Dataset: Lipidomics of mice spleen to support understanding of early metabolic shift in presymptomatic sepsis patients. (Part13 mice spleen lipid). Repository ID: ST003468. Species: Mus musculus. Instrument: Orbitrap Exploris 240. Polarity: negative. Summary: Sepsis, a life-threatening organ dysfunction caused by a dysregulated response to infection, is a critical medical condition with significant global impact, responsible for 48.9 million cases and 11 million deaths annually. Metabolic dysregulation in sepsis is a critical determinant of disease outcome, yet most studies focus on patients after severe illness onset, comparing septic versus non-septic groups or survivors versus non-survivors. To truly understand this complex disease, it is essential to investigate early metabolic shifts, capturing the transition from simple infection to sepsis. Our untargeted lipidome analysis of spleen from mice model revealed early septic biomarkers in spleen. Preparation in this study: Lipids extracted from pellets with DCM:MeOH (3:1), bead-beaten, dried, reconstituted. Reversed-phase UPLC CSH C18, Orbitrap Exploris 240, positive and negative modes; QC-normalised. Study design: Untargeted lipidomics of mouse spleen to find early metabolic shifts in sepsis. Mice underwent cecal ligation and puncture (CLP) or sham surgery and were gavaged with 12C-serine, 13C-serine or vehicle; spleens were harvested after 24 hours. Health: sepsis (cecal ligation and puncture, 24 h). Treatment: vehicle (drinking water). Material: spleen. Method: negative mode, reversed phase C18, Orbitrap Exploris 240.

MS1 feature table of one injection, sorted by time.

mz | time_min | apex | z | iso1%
793.169 | 8.31 | 7.7e5 | 1 | 62
1085.128 | 8.31 | 4.9e5 | 1 | 87
944.457 | 8.31 | 4.9e5 | 1 | 54
820.188 | 8.31 | 4.7e5 | 1 | 78
445.084 | 8.31 | 4.0e5 | 1 | 44
882.487 | 8.31 | 3.9e5 | 1 | 52
757.191 | 8.31 | 3.8e5 | - | -
829.193 | 8.31 | 2.1e5 | - | -
968.170 | 8.31 | 2.0e5 | - | -
1012.445 | 8.31 | 1.9e5 | 1 | 61
830.193 | 8.31 | 1.9e5 | 1 | 65
830.473 | 8.31 | 1.7e5 | - | -
831.485 | 8.31 | 1.6e5 | - | -
937.181 | 8.32 | 7.0e5 | 1 | 94
636.278 | 8.32 | 3.0e5 | 1 | 37
804.470 | 8.32 | 2.5e5 | 1 | 48
803.103 | 8.32 | 2.4e5 | - | -
1005.166 | 8.32 | 2.1e5 | 1 | 83
895.083 | 8.34 | 3.3e5 | - | -
568.495 | 8.36 | 2.4e5 | 1 | 29
899.564 | 8.36 | 1.7e5 | 1 | 46
929.132 | 8.38 | 3.7e5 | 1 | 86
1007.149 | 8.38 | 3.6e5 | 1 | 91
992.072 | 8.39 | 3.6e5 | 1 | 75
982.043 | 8.39 | 2.0e5 | 1 | 89
804.106 | 8.39 | 2.0e5 | - | -
963.124 | 8.39 | 1.6e5 | 1 | 85
984.041 | 8.42 | 1.9e5 | - | -
934.129 | 8.42 | 1.8e5 | - | -
817.157 | 8.43 | 6.0e5 | 1 | 76
727.107 | 8.43 | 3.4e5 | 1 | 66
776.522 | 8.44 | 3.1e5 | 1 | 45
803.196 | 8.45 | 1.9e5 | 1 | 75
221.842 | 8.47 | 5.4e5 | - | -
812.543 | 8.48 | 1.3e6 | 1 | 47
840.575 | 8.48 | 4.5e5 | 1 | 49
217.866 | 8.48 | 3.0e5 | - | -
229.921 | 8.48 | 2.6e5 | - | -
231.918 | 8.48 | 1.7e5 | - | -
219.845 | 8.49 | 8.0e5 | - | -
790.536 | 8.49 | 5.3e5 | 1 | 53
836.542 | 8.50 | 3.5e5 | 1 | 49
808.510 | 8.50 | 2.2e5 | - | -
953.122 | 8.51 | 7.1e5 | 1 | 96
762.565 | 8.51 | 3.2e5 | 1 | 50
935.114 | 8.51 | 2.2e5 | 1 | 81
1116.011 | 8.52 | 3.3e5 | 1 | 89
1097.086 | 8.53 | 4.5e5 | 1 | 88
1107.980 | 8.53 | 4.5e5 | 1 | 73
863.162 | 8.53 | 2.5e5 | - | -
840.515 | 8.54 | 3.1e5 | 1 | 53
1105.982 | 8.54 | 3.0e5 | 1 | 103
864.163 | 8.54 | 2.2e5 | 1 | 81
209.834 | 8.54 | 1.7e5 | - | -
902.484 | 8.55 | 2.0e5 | 1 | 57
257.819 | 8.55 | 2.0e5 | - | -
263.889 | 8.58 | 1.7e5 | - | -
255.822 | 8.62 | 2.1e5 | - | -
207.837 | 8.63 | 4.9e5 | - | -
722.513 | 8.64 | 2.6e5 | 1 | 47
1023.091 | 8.66 | 1.6e5 | 1 | 99
880.567 | 8.67 | 2.6e5 | 1 | 59
567.088 | 8.70 | 2.3e5 | 1 | 51
743.139 | 8.71 | 8.7e5 | 1 | 72
968.085 | 8.71 | 2.1e5 | 1 | 77
947.181 | 8.72 | 5.8e5 | 1 | 81
1007.145 | 8.72 | 3.1e5 | 1 | 80
748.528 | 8.73 | 1.0e6 | 1 | 50
1026.071 | 8.73 | 3.5e5 | 1 | 88
833.189 | 8.73 | 3.3e5 | - | -
1037.096 | 8.73 | 1.9e5 | - | -
1018.038 | 8.73 | 1.8e5 | 1 | 64
869.165 | 8.74 | 2.8e5 | 1 | 81
801.126 | 8.75 | 1.9e5 | 1 | 79
896.187 | 8.75 | 1.8e5 | 1 | 75
834.189 | 8.76 | 2.4e5 | 1 | 81
879.194 | 8.77 | 1.8e5 | 1 | 75
205.840 | 8.79 | 4.8e5 | - | -
709.551 | 8.79 | 2.5e5 | 1 | 42
816.575 | 8.81 | 3.7e5 | 1 | 55
779.563 | 8.81 | 2.2e5 | - | -
766.537 | 8.84 | 3.4e5 | 1 | 38
891.176 | 8.84 | 1.7e5 | 1 | 84
764.523 | 8.85 | 5.2e5 | 1 | 48
215.868 | 8.85 | 4.2e5 | - | -
261.892 | 8.85 | 2.6e5 | - | -
913.581 | 8.86 | 5.3e5 | 1 | 50
906.584 | 8.86 | 3.7e5 | 1 | 55
968.554 | 8.86 | 2.4e5 | 1 | 54
740.523 | 8.88 | 6.5e5 | 1 | 45
798.544 | 8.91 | 2.8e5 | 1 | 53
504.135 | 8.91 | 2.3e5 | - | -
502.137 | 8.92 | 3.4e5 | - | -
494.106 | 8.92 | 2.2e5 | 1 | 30
929.131 | 8.92 | 2.1e5 | 1 | 74
492.109 | 8.93 | 2.7e5 | - | -
893.154 | 8.94 | 8.2e5 | 1 | 90
493.242 | 8.94 | 5.3e5 | - | -
803.105 | 8.94 | 5.2e5 | 1 | 65
1148.123 | 8.94 | 1.9e5 | 1 | 92
1199.121 | 8.94 | 1.6e5 | 1 | 120
1123.104 | 8.94 | 1.6e5 | - | -
1247.103 | 8.94 | 1.6e5 | 1 | 103
297.153 | 8.95 | 1.8e5 | - | -
995.077 | 8.96 | 5.2e5 | 1 | 98
821.484 | 8.96 | 1.7e5 | 1 | 33
936.431 | 8.96 | 1.6e5 | 1 | 68
1013.088 | 8.97 | 6.7e5 | 1 | 89
1446.033 | 8.97 | 4.7e5 | 1 | 90
780.471 | 8.97 | 3.3e5 | 1 | 47
982.428 | 8.97 | 2.8e5 | 1 | 49
512.166 | 8.97 | 2.6e5 | - | -
421.226 | 8.97 | 2.6e5 | 1 | 24
491.359 | 8.97 | 2.2e5 | 1 | 42
807.485 | 8.97 | 2.1e5 | 1 | 53
922.579 | 8.97 | 1.9e5 | 1 | 63
920.457 | 8.98 | 6.2e5 | 1 | 53
951.233 | 8.98 | 6.1e5 | 1 | 93
858.486 | 8.98 | 5.2e5 | 1 | 45
1131.133 | 8.98 | 4.5e5 | 1 | 95
988.444 | 8.98 | 2.3e5 | 1 | 60
806.474 | 8.98 | 2.3e5 | - | -
1150.123 | 8.98 | 2.0e5 | 1 | 76
842.459 | 8.98 | 2.0e5 | 1 | 41
856.494 | 8.98 | 1.9e5 | 1 | 44
981.426 | 8.98 | 1.6e5 | - | -
852.470 | 8.99 | 1.2e6 | 1 | 50
820.479 | 8.99 | 2.9e5 | - | -
868.442 | 8.99 | 2.6e5 | 1 | 39
1050.416 | 8.99 | 1.7e5 | - | -
836.493 | 8.99 | 1.6e5 | 1 | 83
884.487 | 9.00 | 2.7e5 | 1 | 54
229.874 | 9.00 | 2.4e5 | - | -
867.435 | 9.00 | 2.1e5 | - | -
1468.013 | 9.00 | 1.6e5 | 1 | 110
864.613 | 9.02 | 1.7e5 | - | -
202.079 | 9.04 | 9.5e5 | 1 | 11
977.171 | 9.04 | 2.9e5 | - | -
843.584 | 9.04 | 2.1e5 | 1 | 36
788.580 | 9.05 | 1.3e6 | 1 | 51
970.204 | 9.05 | 6.3e5 | 1 | 88
1021.199 | 9.06 | 1.1e6 | 1 | 95
945.182 | 9.06 | 1.0e6 | 1 | 66
943.184 | 9.06 | 9.0e5 | 1 | 89
1006.123 | 9.06 | 7.7e5 | 1 | 85
313.078 | 9.06 | 5.4e5 | 1 | 24
655.068 | 9.06 | 2.6e5 | - | -
946.577 | 9.06 | 2.1e5 | 1 | 70
889.196 | 9.07 | 5.6e5 | - | -
863.162 | 9.07 | 3.8e5 | 1 | 78
203.087 | 9.07 | 3.0e5 | - | -
507.121 | 9.07 | 2.1e5 | 1 | 44
746.117 | 9.07 | 2.1e5 | - | -
1456.073 | 9.07 | 2.0e5 | 1 | 114
747.117 | 9.07 | 1.7e5 | 1 | 59
667.141 | 9.08 | 4.1e5 | - | -
668.142 | 9.08 | 2.9e5 | - | -
978.173 | 9.08 | 2.4e5 | 1 | 89
745.117 | 9.08 | 2.4e5 | - | -
934.205 | 9.08 | 2.1e5 | 1 | 86
933.204 | 9.08 | 2.1e5 | - | -
669.140 | 9.08 | 2.1e5 | - | -
595.099 | 9.08 | 1.8e5 | 1 | 54
461.116 | 9.09 | 4.5e5 | 1 | 47
981.116 | 9.09 | 3.7e5 | 1 | 99
935.112 | 9.09 | 2.4e5 | 1 | 82
239.903 | 9.09 | 1.6e5 | - | -
752.523 | 9.10 | 6.2e5 | 1 | 47
890.198 | 9.10 | 5.2e5 | 1 | 85
656.068 | 9.10 | 1.6e5 | - | -
1075.164 | 9.11 | 1.8e5 | - | -
801.126 | 9.12 | 5.2e5 | - | -
766.539 | 9.12 | 3.4e5 | 1 | 46
878.486 | 9.12 | 3.1e5 | 1 | 53
778.633 | 9.12 | 2.0e5 | - | -
790.538 | 9.12 | 1.8e5 | 1 | 59
976.504 | 9.14 | 6.2e5 | - | -
1071.167 | 9.14 | 4.8e5 | 1 | 88
802.126 | 9.14 | 4.4e5 | 1 | 80
862.519 | 9.14 | 3.0e5 | 1 | 60
1044.175 | 9.14 | 2.7e5 | 1 | 76
930.505 | 9.14 | 1.7e5 | 1 | 48
768.531 | 9.15 | 8.6e5 | 1 | 46
1044.492 | 9.15 | 2.0e5 | - | -
983.536 | 9.15 | 1.9e5 | - | -
1043.176 | 9.15 | 1.8e5 | - | -
957.120 | 9.16 | 4.0e5 | 1 | 47
795.550 | 9.16 | 3.5e5 | - | -
1482.091 | 9.16 | 3.1e5 | 1 | 90
1106.463 | 9.16 | 1.6e5 | 1 | 56
908.517 | 9.17 | 1.3e6 | 1 | 50
816.515 | 9.17 | 4.8e5 | 1 | 52
836.518 | 9.17 | 3.1e5 | 1 | 56
1038.476 | 9.17 | 2.5e5 | 1 | 47
830.522 | 9.18 | 4.1e5 | 1 | 50
977.507 | 9.18 | 3.1e5 | - | -
892.540 | 9.18 | 2.2e5 | - | -
898.493 | 9.18 | 1.8e5 | 1 | 47
221.025 | 9.19 | 7.4e5 | - | -
969.486 | 9.19 | 2.3e5 | 1 | 71
